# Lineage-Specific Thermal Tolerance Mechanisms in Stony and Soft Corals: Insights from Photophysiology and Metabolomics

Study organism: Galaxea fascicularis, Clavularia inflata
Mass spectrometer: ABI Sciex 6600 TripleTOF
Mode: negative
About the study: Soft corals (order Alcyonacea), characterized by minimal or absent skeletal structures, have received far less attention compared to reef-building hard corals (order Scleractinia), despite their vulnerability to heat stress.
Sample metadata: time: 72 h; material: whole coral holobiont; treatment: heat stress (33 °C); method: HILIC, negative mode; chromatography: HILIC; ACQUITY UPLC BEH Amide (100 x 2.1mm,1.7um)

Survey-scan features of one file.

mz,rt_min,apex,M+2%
242.069,2.42,3.0e4,-
858.585,2.42,3.0e4,-
217.002,2.42,1.8e4,-
182.046,2.42,1.8e4,-
493.128,2.42,8.3e3,-
194.049,2.42,6.9e3,-
587.501,2.42,6.3e3,-
305.087,2.42,5.8e3,-
352.220,2.42,4.3e3,-
202.027,2.42,3.8e3,-
890.588,2.42,3.5e3,-
96.960,2.42,3.5e3,-
181.036,2.42,2.1e3,-
406.013,2.42,2.1e3,-
479.271,2.42,1.8e3,-
627.281,2.43,2.9e4,13
774.524,2.43,2.2e4,-
568.395,2.43,1.2e4,-
964.678,2.43,1.2e4,-
1072.588,2.43,1.0e4,46
559.469,2.43,6.4e3,-
750.338,2.43,5.9e3,-
554.342,2.43,5.6e3,-
762.586,2.43,4.3e3,-
566.377,2.43,2.2e3,-
904.660,2.43,2.1e3,-
1009.583,2.44,1.9e4,27
1069.605,2.44,1.7e4,44
848.564,2.44,1.7e4,-
1072.577,2.44,1.3e4,36
978.659,2.44,8.0e3,-
1099.584,2.44,6.3e3,-
1039.551,2.44,5.5e3,53
681.345,2.44,5.4e3,-
876.622,2.44,5.2e3,-
1033.556,2.44,4.9e3,-
1013.534,2.44,3.1e3,-
1140.606,2.44,3.0e3,-
710.551,2.44,2.4e3,-
131.071,2.44,2.0e3,-
